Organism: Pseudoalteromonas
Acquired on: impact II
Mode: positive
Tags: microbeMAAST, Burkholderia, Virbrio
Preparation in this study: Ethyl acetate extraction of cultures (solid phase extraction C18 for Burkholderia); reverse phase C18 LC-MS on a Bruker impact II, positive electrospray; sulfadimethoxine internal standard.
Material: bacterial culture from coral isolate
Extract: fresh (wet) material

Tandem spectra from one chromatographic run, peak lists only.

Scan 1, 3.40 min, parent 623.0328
strong (>30%): 393.9708 455.9872 475.9938 477.9884 540.0060 623.0306
medium (5-30%): 125.9912 269.9366 289.9427 331.9541 351.9601 413.9766 415.9728 558.0165

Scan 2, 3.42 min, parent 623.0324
strong (>30%): 393.9704 455.9864 477.9894 540.0063 558.0165 623.0301
medium (5-30%): 269.9373 289.9425 290.9268 331.9540 351.9596 413.9769 415.9732 475.9928

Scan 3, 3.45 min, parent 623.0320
strong (>30%): 331.9529 393.9707 475.9942 477.9893 540.0063 623.0309
medium (5-30%): 269.9372 289.9437 290.9277 351.9605 413.9766 415.9722 455.9885 558.0161

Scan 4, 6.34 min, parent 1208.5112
strong (>30%): 1208.5106
weak (<5%): 1180.5195

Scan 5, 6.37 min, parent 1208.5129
strong (>30%): 1208.5112

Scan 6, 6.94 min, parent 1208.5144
strong (>30%): 1208.5112

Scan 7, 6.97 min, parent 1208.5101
strong (>30%): 1208.5120
medium (5-30%): 1192.5140
weak (<5%): 1180.5184 1181.5216

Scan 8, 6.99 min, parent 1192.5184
strong (>30%): 1192.5167
weak (<5%): 1193.0183

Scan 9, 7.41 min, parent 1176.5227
strong (>30%): 1176.5229
weak (<5%): 1148.5286

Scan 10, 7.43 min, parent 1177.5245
strong (>30%): 1177.5250
weak (<5%): 1148.5229 1149.5367

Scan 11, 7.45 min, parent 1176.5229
strong (>30%): 1176.5231
weak (<5%): 1148.5286 1149.5308 1160.5308

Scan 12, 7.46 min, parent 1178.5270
strong (>30%): 1176.5225
medium (5-30%): 1148.5269 1178.5258

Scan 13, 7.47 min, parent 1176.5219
strong (>30%): 1176.5226
weak (<5%): 1148.5311 1160.5269 1161.5322

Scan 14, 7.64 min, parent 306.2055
strong (>30%): 105.0699 192.1020 287.0810
medium (5-30%): 106.0728 193.1047 259.0876 288.0851 306.2063
weak (<5%): 231.0898

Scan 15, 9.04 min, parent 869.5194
strong (>30%): 869.5175
weak (<5%): 112.0878

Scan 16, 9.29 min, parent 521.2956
strong (>30%): 137.0457 405.2495
medium (5-30%): 105.0708 138.0486 251.1509 406.2531 519.3531
weak (<5%): 118.0859

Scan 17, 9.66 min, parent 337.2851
strong (>30%): 337.2849
medium (5-30%): 105.0703 319.2739 335.2723
weak (<5%): 253.2157

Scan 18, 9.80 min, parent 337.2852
strong (>30%): 337.2847
medium (5-30%): 95.0855 105.0710 319.2744 335.2723

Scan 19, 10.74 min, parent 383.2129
strong (>30%): 105.0698 383.2113
medium (5-30%): 103.0534 106.0730 217.1557 279.1513

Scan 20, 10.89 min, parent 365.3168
strong (>30%): 365.3164
medium (5-30%): 130.0857 347.3056 363.3023
weak (<5%): 105.0707 348.3081

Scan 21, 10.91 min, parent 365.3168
strong (>30%): 365.3162
medium (5-30%): 105.0706 130.0866 347.3057 363.3017
weak (<5%): 348.3079

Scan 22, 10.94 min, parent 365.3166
strong (>30%): 365.3162
medium (5-30%): 130.0862 347.3071
weak (<5%): 105.0703 348.3097 363.3054

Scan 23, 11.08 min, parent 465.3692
strong (>30%): 197.1649 465.3691
medium (5-30%): 198.1683
weak (<5%): 105.0704

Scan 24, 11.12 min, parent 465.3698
strong (>30%): 197.1647 465.3680
medium (5-30%): 198.1688

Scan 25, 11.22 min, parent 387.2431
strong (>30%): 105.0700 387.2425
medium (5-30%): 106.0732 260.1640 295.2167 385.2393

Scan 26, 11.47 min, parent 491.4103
strong (>30%): 491.4093
medium (5-30%): 81.0701 95.0854 105.0697 107.0848 109.1014 121.1011 123.1168 135.1172 347.2126

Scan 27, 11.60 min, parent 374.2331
strong (>30%): 105.0698 374.2315
medium (5-30%): 106.0730 122.0972
weak (<5%): 95.0855

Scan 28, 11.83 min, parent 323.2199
strong (>30%): 105.0701 252.1134 323.2202
medium (5-30%): 253.1192 305.2115 306.2154 309.1834
weak (<5%): 294.1599

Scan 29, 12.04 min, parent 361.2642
strong (>30%): 105.0698 134.0597 361.2635
medium (5-30%): 106.0714 162.0548 180.0647 257.2008
weak (<5%): 107.0491 135.0624

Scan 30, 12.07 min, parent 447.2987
strong (>30%): 137.0458 447.2966
medium (5-30%): 136.0620 138.0486 415.2706
weak (<5%): 105.0701

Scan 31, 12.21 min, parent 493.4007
strong (>30%): 197.1649 493.3994
medium (5-30%): 105.0695 198.1682

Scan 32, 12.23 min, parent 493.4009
strong (>30%): 197.1647 493.3979
medium (5-30%): 198.1672
weak (<5%): 105.0696

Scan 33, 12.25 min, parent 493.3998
strong (>30%): 197.1643 493.3987
medium (5-30%): 198.1674

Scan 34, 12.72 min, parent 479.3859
strong (>30%): 197.1647 479.3846
medium (5-30%): 116.0704 198.1671 339.2880 365.2790

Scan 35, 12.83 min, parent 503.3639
strong (>30%): 503.3631
medium (5-30%): 104.1071 105.0699 501.3492
weak (<5%): 306.2426

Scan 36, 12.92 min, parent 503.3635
strong (>30%): 503.3629
medium (5-30%): 105.0699

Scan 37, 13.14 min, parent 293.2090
strong (>30%): 293.2085
medium (5-30%): 292.1674
weak (<5%): 293.1722

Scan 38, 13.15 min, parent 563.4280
strong (>30%): 293.2083
medium (5-30%): 292.1665 294.2123 561.4876

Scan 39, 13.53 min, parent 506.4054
strong (>30%): 104.1068 506.4044
medium (5-30%): 105.0697 132.1017
weak (<5%): 136.0607

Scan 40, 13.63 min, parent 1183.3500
strong (>30%): 1183.3479
medium (5-30%): 134.0963
weak (<5%): 376.2238

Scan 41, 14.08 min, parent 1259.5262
strong (>30%): 1259.5266
medium (5-30%): 155.0711

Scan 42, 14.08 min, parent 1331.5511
strong (>30%): 1331.5469
weak (<5%): 155.0707 241.1075

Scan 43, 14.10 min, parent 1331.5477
strong (>30%): 1331.5491
weak (<5%): 155.0697 241.1070

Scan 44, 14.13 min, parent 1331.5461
strong (>30%): 1331.5490
weak (<5%): 155.0699

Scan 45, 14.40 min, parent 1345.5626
strong (>30%): 1345.5659
weak (<5%): 155.0704 241.1074

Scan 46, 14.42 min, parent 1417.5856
strong (>30%): 1417.5837
medium (5-30%): 155.0698
weak (<5%): 241.1075 345.1526 1413.6339

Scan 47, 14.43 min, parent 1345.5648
strong (>30%): 1345.5636
medium (5-30%): 155.0703

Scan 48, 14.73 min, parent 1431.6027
strong (>30%): 1431.6018
weak (<5%): 155.0707

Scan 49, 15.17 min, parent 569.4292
strong (>30%): 301.2264 569.4296
medium (5-30%): 105.0696 302.2308
weak (<5%): 257.1631

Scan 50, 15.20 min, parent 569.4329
strong (>30%): 301.2271 569.4306
medium (5-30%): 105.0696 302.2304
weak (<5%): 257.1662

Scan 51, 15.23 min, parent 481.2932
strong (>30%): 481.2932
medium (5-30%): 105.0694 140.0675
weak (<5%): 479.2902

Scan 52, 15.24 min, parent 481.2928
strong (>30%): 481.2921
weak (<5%): 105.0708

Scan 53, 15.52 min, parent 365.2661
strong (>30%): 365.2673
medium (5-30%): 70.0652 105.0693 116.0708

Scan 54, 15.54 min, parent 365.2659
strong (>30%): 365.2659
medium (5-30%): 70.0648 116.0702
weak (<5%): 105.0699

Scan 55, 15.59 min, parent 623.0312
strong (>30%): 331.9534 393.9704 475.9931 477.9894 540.0059 558.0163 623.0312
medium (5-30%): 269.9371 289.9427 351.9600 413.9763 415.9715 455.9872 457.9809

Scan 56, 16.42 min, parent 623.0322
strong (>30%): 393.9702 475.9940 477.9891 540.0062 558.0177 623.0311
medium (5-30%): 269.9370 289.9431 329.9578 331.9526 351.9597 413.9758 415.9712 455.9870

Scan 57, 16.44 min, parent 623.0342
strong (>30%): 393.9696 475.9940 477.9897 540.0063 623.0314
medium (5-30%): 125.9912 269.9362 289.9431 331.9536 351.9602 413.9759 415.9709 455.9875 558.0176

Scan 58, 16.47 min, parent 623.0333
strong (>30%): 331.9528 393.9703 475.9945 477.9903 540.0063 623.0319
medium (5-30%): 287.9471 289.9435 333.9498 351.9619 413.9764 415.9726 455.9878 558.0165

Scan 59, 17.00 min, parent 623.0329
strong (>30%): 393.9710 475.9927 477.9886 540.0075 623.0315
medium (5-30%): 125.9914 269.9369 289.9434 331.9527 351.9592 413.9763 415.9711 455.9871 558.0171

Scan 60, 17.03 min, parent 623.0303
strong (>30%): 393.9706 413.9777 455.9877 475.9923 477.9871 540.0053 623.0309
medium (5-30%): 269.9364 289.9423 331.9521 351.9610 353.9536 415.9701 558.0156
